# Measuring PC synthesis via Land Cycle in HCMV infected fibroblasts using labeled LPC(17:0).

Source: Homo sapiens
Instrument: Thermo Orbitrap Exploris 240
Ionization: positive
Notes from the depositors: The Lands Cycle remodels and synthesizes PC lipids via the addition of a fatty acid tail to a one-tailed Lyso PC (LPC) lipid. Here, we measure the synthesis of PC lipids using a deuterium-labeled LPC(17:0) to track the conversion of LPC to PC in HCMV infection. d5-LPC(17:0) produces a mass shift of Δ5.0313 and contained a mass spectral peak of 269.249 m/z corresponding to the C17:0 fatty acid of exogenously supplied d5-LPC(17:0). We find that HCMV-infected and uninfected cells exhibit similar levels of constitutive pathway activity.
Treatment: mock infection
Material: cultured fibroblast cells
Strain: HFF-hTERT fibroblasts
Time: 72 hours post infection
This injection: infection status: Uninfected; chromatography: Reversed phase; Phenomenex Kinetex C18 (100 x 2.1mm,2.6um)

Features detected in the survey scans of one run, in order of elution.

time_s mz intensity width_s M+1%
444 453.3937 2.2e5 6 -
444 1200.9642 2.1e5 3 -
444 616.4626 1.9e5 7 -
444 1516.0844 1.6e5 3 -
445 581.5612 5.2e5 4 -
445 607.3910 2.4e5 5 -
446 722.5266 6.7e5 5 50
446 1311.8512 6.1e5 3 -
446 1333.8332 5.7e5 3 89
446 1438.0747 5.6e5 3 -
446 1453.1027 3.5e5 3 -
446 1530.0760 3.3e5 3 113
446 760.2189 2.8e5 3 -
446 568.3630 2.0e5 19 -
447 1492.0722 6.0e5 6 57
447 824.5376 4.7e5 9 -
447 807.6360 3.0e5 10 -
447 701.5302 4.7e5 9 -
447 818.5662 2.5e5 9 -
448 768.5782 3.8e5 5 -
448 856.5809 3.3e5 7 -
448 520.3630 2.4e5 6 -
449 755.6028 6.3e5 4 -
449 1508.0995 5.9e5 6 66
449 1468.0723 5.7e5 6 96
449 609.5240 5.6e5 3 -
449 828.5739 3.6e5 12 -
449 1506.0867 3.3e5 6 -
450 1120.7706 6.5e5 4 -
450 816.5888 6.0e5 15 -
450 788.4985 5.2e5 6 -
450 1355.8963 3.6e5 3 -
451 829.6780 5.6e5 10 -
451 804.6213 6.6e5 9 52
451 868.5467 5.3e5 14 -
451 228.9659 4.0e5 13 -
451 1154.3353 3.8e5 4 -
452 785.5412 6.3e5 4 -
452 745.6212 6.1e5 8 -
452 817.5918 3.7e5 16 -
453 1507.1419 5.2e5 7 -
453 1553.1330 5.1e5 8 -
453 845.6726 4.4e5 4 -
454 840.5237 6.4e5 7 -
454 844.5354 4.7e5 13 -
455 763.5450 5.2e5 4 -
455 706.5933 3.0e5 8 -
455 624.4383 2.9e5 6 -
455 707.5774 5.4e5 10 -
455 1535.0858 5.2e5 4 -
455 731.5773 5.1e5 10 -
455 852.5587 3.4e5 6 -
456 714.5424 6.2e5 5 -
456 792.5647 5.5e5 13 -
457 806.5081 5.4e5 4 -
457 1576.1264 4.6e5 9 -
458 856.5810 5.8e5 11 -
458 861.6180 5.0e5 19 -
458 771.6359 4.3e5 10 -
459 686.1995 3.8e5 14 -
459 564.4312 3.3e5 6 -
459 864.5704 4.8e5 6 -
459 866.5397 4.3e5 6 -
459 1573.1969 4.2e5 5 -
459 830.6368 4.1e5 7 -
459 843.5922 4.0e5 14 -
459 944.5561 2.9e5 8 -
460 780.5892 2.9e5 14 -
461 771.5096 2.3e5 5 -
461 1486.1184 2.1e5 6 -
462 733.5927 6.6e5 9 -
462 624.2359 3.6e5 10 -
462 624.6396 3.5e5 5 -
462 751.5931 2.4e5 10 -
463 641.5458 4.7e5 6 -
463 1488.1352 4.0e5 3 106
463 1511.1206 2.6e5 5 140
463 419.3152 2.0e5 6 -
463 561.5237 6.1e5 6 -
463 1182.7645 5.9e5 3 97
463 696.6127 5.6e5 6 44
463 1116.7747 5.6e5 4 60
463 1151.8123 5.0e5 4 -
463 1462.1204 5.0e5 4 57
463 1201.7782 4.8e5 3 -
463 1172.7410 4.7e5 3 -
463 1404.0792 4.4e5 4 88
463 1200.7754 3.9e5 3 -
463 756.5893 3.7e5 12 -
463 731.5413 2.9e5 10 -
463 803.6615 2.4e5 5 -
464 820.5817 5.4e5 10 58
464 235.1692 3.0e5 11 -
464 636.5918 2.6e5 6 -
464 804.5501 1.5e5 6 -
465 740.4984 2.9e5 6 -
465 834.5221 2.7e5 7 -
465 279.1589 2.0e5 41 -
466 765.5613 4.1e5 6 -
467 858.5971 4.5e5 7 72
467 844.6049 4.3e5 24 -
467 568.5657 2.1e5 5 -
467 815.5353 1.9e5 11 -
468 818.5894 4.0e5 15 58
468 804.5736 2.7e5 8 65
468 732.6085 1.6e5 8 -
469 820.5213 5.2e5 5 54
469 781.6183 4.9e5 10 42
469 1110.7868 4.0e5 4 -
469 865.5734 2.0e5 5 -
469 791.5754 1.4e5 9 -
469 846.5965 1.3e5 6 -
470 1161.8057 2.9e5 5 -
470 759.6082 2.0e5 7 -
470 815.5611 1.8e5 27 -
470 804.6313 1.7e5 6 -
471 569.4772 6.1e5 5 46
471 611.5396 2.6e5 6 -
472 790.5141 3.6e5 8 -
472 1504.1103 2.8e5 6 105
472 835.6675 2.7e5 5 58
472 1544.0996 2.6e5 6 128
472 1159.7876 2.5e5 3 -
472 341.2685 2.3e5 7 -
472 1526.0933 2.2e5 7 -
472 1474.1196 2.2e5 3 -
472 687.2002 2.1e5 11 -
472 719.5412 1.7e5 7 -
472 806.6047 1.6e5 10 -
473 667.6708 5.4e5 3 -
473 1144.7687 4.6e5 3 59
473 782.6051 4.3e5 12 -
473 531.4448 4.1e5 10 -
473 864.6371 2.2e5 10 -
473 251.1641 1.7e5 11 -
473 816.6278 1.6e5 9 -
473 573.4918 1.2e5 7 -
474 814.5317 5.2e5 6 -
474 1560.0951 2.9e5 3 -
474 852.5028 2.5e5 3 -
474 1532.1603 1.9e5 5 -
474 419.2622 1.5e5 5 -
475 847.6887 4.2e5 6 74
475 1537.0970 4.0e5 3 -
475 822.6570 3.2e5 8 -
475 808.6647 3.2e5 4 54
475 858.5195 3.1e5 7 -
475 520.3631 2.8e5 18 -
475 830.5210 2.5e5 5 -
475 772.6109 2.5e5 13 -
475 831.6504 2.5e5 4 -
475 830.6468 2.4e5 4 -
475 816.5869 1.6e5 11 -
475 642.6027 5.3e5 2 -
475 563.4644 4.3e5 4 49
475 763.7278 3.5e5 4 51
475 762.5405 3.1e5 8 -
475 684.5893 2.6e5 4 -
475 1170.7834 2.4e5 4 -
475 864.5705 2.4e5 11 -
475 380.3523 2.0e5 4 -
475 783.6080 1.9e5 23 -
476 523.4718 5.4e5 5 35
476 523.5195 3.8e5 3 -
476 739.5439 1.9e5 8 -
476 550.3525 1.1e5 4 -
477 1220.3447 2.7e5 3 103
477 840.5472 2.2e5 6 -
478 902.5837 3.0e5 5 -
478 850.6301 2.9e5 13 -
478 502.4100 2.4e5 17 -
478 823.6666 1.7e5 6 -
478 419.2428 1.5e5 10 -
479 762.6557 3.6e5 7 -
479 834.5222 2.8e5 4 -
479 572.4880 2.6e5 27 -
479 841.6384 2.5e5 13 -
479 822.5378 2.4e5 10 -
479 464.2641 1.7e5 5 -
479 748.5851 6.1e5 14 -
479 901.6367 3.0e5 7 -
480 634.5400 3.0e5 6 -
480 888.6464 3.0e5 16 -
480 818.6465 2.6e5 4 -
480 639.4954 2.0e5 6 -
480 699.2551 1.8e5 6 -
481 532.4392 4.2e5 3 -
481 515.4128 3.7e5 3 -
481 831.6939 2.7e5 16 81
481 718.6335 2.6e5 6 -
481 1577.2284 2.3e5 6 -
481 851.6336 2.1e5 10 -
481 577.5188 2.0e5 6 -
481 897.5799 1.8e5 10 -
481 750.5573 1.6e5 6 -
481 565.5665 1.6e5 6 -
481 574.5553 1.3e5 4 -
481 462.2657 1.2e5 7 -
482 946.5719 3.5e5 15 -
482 822.1234 3.0e5 6 86
482 910.5227 1.4e5 5 -
482 819.5926 1.3e5 8 -
483 822.5976 6.6e5 18 -
483 868.5551 5.9e5 12 63
483 589.4799 5.8e5 4 46
483 668.6182 4.2e5 6 -
483 734.6056 3.1e5 17 -
483 872.5671 2.9e5 9 52
483 852.5692 2.2e5 12 -
483 817.5505 2.0e5 8 -
483 919.5744 1.8e5 7 -
483 612.1805 1.6e5 12 -
483 756.5800 4.8e5 5 -
483 549.4875 3.4e5 5 -
483 817.5764 2.5e5 13 -
483 889.6494 2.4e5 10 -
483 490.2279 2.1e5 15 -
484 758.6048 5.5e5 16 57
484 800.1077 2.5e5 9 -
484 1008.5415 1.9e5 6 -
484 427.1728 1.4e5 10 -
485 896.5782 4.3e5 11 -
485 774.6560 3.9e5 8 -
485 823.6017 3.4e5 23 -
485 726.5401 2.6e5 6 -
485 562.4099 2.3e5 14 -
486 1184.7801 4.4e5 3 -
486 1202.7922 3.6e5 4 117
486 1154.8313 2.7e5 4 -
486 947.5748 1.9e5 8 -
486 805.6372 1.8e5 6 -
486 833.2395 1.6e5 14 -
486 718.5381 1.3e5 6 -
487 704.5580 4.6e5 8 55
487 1174.7569 2.7e5 4 -
487 852.5868 1.2e5 12 -
487 780.5512 1.5e5 14 -
487 848.6134 1.4e5 8 -
487 828.5757 1.4e5 9 -
488 1184.8009 5.9e5 4 71
488 682.6814 4.7e5 4 54
488 782.6490 1.7e5 4 -
488 838.5567 1.4e5 14 -
489 694.4951 2.8e5 3 -
489 824.5538 2.6e5 6 -
489 784.6218 2.2e5 12 -
489 537.4877 1.5e5 6 -
489 728.5576 1.4e5 6 -
489 793.5926 1.4e5 6 -
489 638.5716 1.1e5 8 -
489 1008.5433 9.3e4 5 -
490 802.5714 5.8e5 10 54
490 760.6209 3.3e5 15 -
490 918.7078 3.0e5 3 -
490 761.7123 2.7e5 4 -
490 380.3523 2.3e5 7 -
490 611.5435 2.1e5 7 -
490 866.5871 1.6e5 7 -
490 577.4800 1.5e5 5 -
490 603.5345 1.5e5 6 -
490 560.4790 1.4e5 14 -
491 774.5374 5.7e5 6 47
491 652.6709 5.2e5 5 38
491 885.7846 4.6e5 3 -
491 904.5997 3.4e5 10 -
491 587.5483 2.1e5 4 -
491 634.5399 1.7e5 6 -
491 731.5414 1.2e5 9 -
491 589.5553 1.1e5 4 -
491 409.1619 9.5e4 6 -
491 820.6644 9.4e4 4 -
492 639.4958 1.2e5 3 -
492 610.5400 4.3e5 8 -
492 694.6335 2.2e5 8 -
492 771.6366 1.6e5 4 -
492 453.2247 1.4e5 12 -
492 221.1172 1.0e5 11 -
493 624.2359 5.1e5 5 42
493 615.4956 2.9e5 9 53
493 876.6690 2.4e5 3 -
493 575.5029 2.3e5 6 52
493 837.5450 9.2e4 5 -
493 910.5501 7.5e4 3 -
494 842.5635 4.4e5 5 78
494 911.8008 4.0e5 4 80
494 630.6178 2.8e5 3 45
494 848.6372 2.5e5 3 60
494 732.5906 2.4e5 8 -
494 1160.7998 1.9e5 3 -
494 859.6645 1.3e5 5 -
495 1296.3624 3.0e5 3 -
495 1295.3647 2.3e5 3 -
495 1138.8175 2.1e5 3 -
495 872.6361 2.0e5 18 -
495 517.4465 9.0e4 5 -
496 825.6834 5.7e5 11 51
496 778.5719 3.9e5 10 58
496 846.6206 2.2e5 23 -
496 537.5353 1.4e5 46 -
496 869.6057 1.1e5 20 -
496 834.2376 9.6e4 10 -
496 847.6653 8.0e4 6 -
496 804.5891 2.3e5 6 -
496 563.5031 1.1e5 4 -
496 778.6228 6.3e4 4 -
497 824.6146 4.5e5 12 66
497 682.6338 1.7e5 3 -
497 598.5404 1.6e5 4 -
497 790.5716 1.4e5 6 -
497 660.5558 1.3e5 3 -
497 800.5530 1.3e5 8 -
497 780.6337 1.2e5 5 -
497 610.4098 1.2e5 6 -
497 626.5868 1.1e5 7 -
497 803.6900 1.1e5 3 -
497 761.2183 1.0e5 8 -
498 822.6362 3.5e5 16 -
498 877.6364 3.5e5 9 53
498 823.6637 2.1e5 9 -
498 867.6075 1.6e5 7 -
498 847.6235 1.6e5 19 -
498 846.5969 1.2e5 6 -
498 873.6395 1.1e5 5 -
498 886.6283 1.1e5 6 -
498 210.1205 1.0e5 6 -
498 454.3738 8.3e4 8 -
499 279.0932 1.3e5 17 -
499 933.6323 1.1e5 13 -
499 816.5741 8.7e4 7 -
500 851.6385 5.9e5 8 65
500 796.5824 4.9e5 7 58
500 636.5558 3.2e5 6 40
500 786.6808 3.1e5 4 -
500 808.6626 3.0e5 5 -
500 965.6230 1.6e5 11 -
500 776.6043 1.5e5 4 -
500 800.6419 1.2e5 16 -
500 843.6554 1.2e5 13 -
500 836.1661 6.1e5 9 29
500 762.5890 4.6e5 16 -
500 893.6233 4.5e5 11 60
500 839.6792 4.5e5 9 -
500 840.6819 4.3e5 6 -
500 601.5203 2.4e5 7 -
500 641.5111 2.3e5 7 -
500 898.6377 2.2e5 10 -
500 961.6117 1.5e5 10 -
500 879.6717 1.4e5 9 -
500 818.5634 1.3e5 7 -
501 636.5921 6.3e5 4 48
501 641.5458 6.0e5 5 32
501 1215.9918 5.6e5 4 97
501 920.6424 4.9e5 12 56
501 597.5086 4.8e5 3 27
501 890.6619 4.2e5 14 49
501 594.5816 2.8e5 3 -
501 823.6385 2.5e5 25 -
501 616.5633 2.4e5 4 -
501 1000.7642 2.1e5 3 94
501 693.5628 2.1e5 3 -
501 687.4776 1.8e5 7 -
501 720.6496 1.8e5 10 -
501 203.0855 1.7e5 7 -
501 1009.7665 1.6e5 3 -
501 823.1307 1.5e5 11 66
501 814.5586 1.5e5 20 -
501 765.6426 1.5e5 30 -
501 865.1450 1.3e5 12 -
501 596.5972 1.1e5 4 -
501 955.6150 1.1e5 13 -
501 761.6239 1.1e5 12 -
501 881.7264 9.3e4 5 -
502 748.6213 6.8e5 15 52
502 203.0810 3.9e5 7 -
502 738.7440 2.5e5 3 -
502 867.1514 1.4e5 7 -
502 966.6265 1.2e5 10 -
502 766.5700 1.0e5 5 -
503 812.6965 4.0e5 4 -
503 834.6779 3.5e5 4 -
503 838.6729 3.2e5 9 -
503 897.6356 2.9e5 14 -
503 724.6445 2.5e5 5 -
503 419.3156 2.1e5 19 -
503 833.1585 1.6e5 7 -
503 828.5871 1.3e5 6 -
503 664.6236 1.1e5 4 -
503 904.1529 1.0e5 5 -
504 663.4955 4.6e5 5 46
504 820.6632 4.6e5 4 41
504 806.6049 3.7e5 7 44
504 971.6394 2.9e5 14 59
504 625.5393 1.5e5 4 -
505 313.2735 3.9e5 4 -
505 798.6805 3.0e5 5 73
505 806.6497 2.1e5 5 68
505 426.3192 2.0e5 7 -
505 607.4697 1.9e5 5 -
505 669.5771 1.7e5 6 -
505 844.6647 1.4e5 5 -
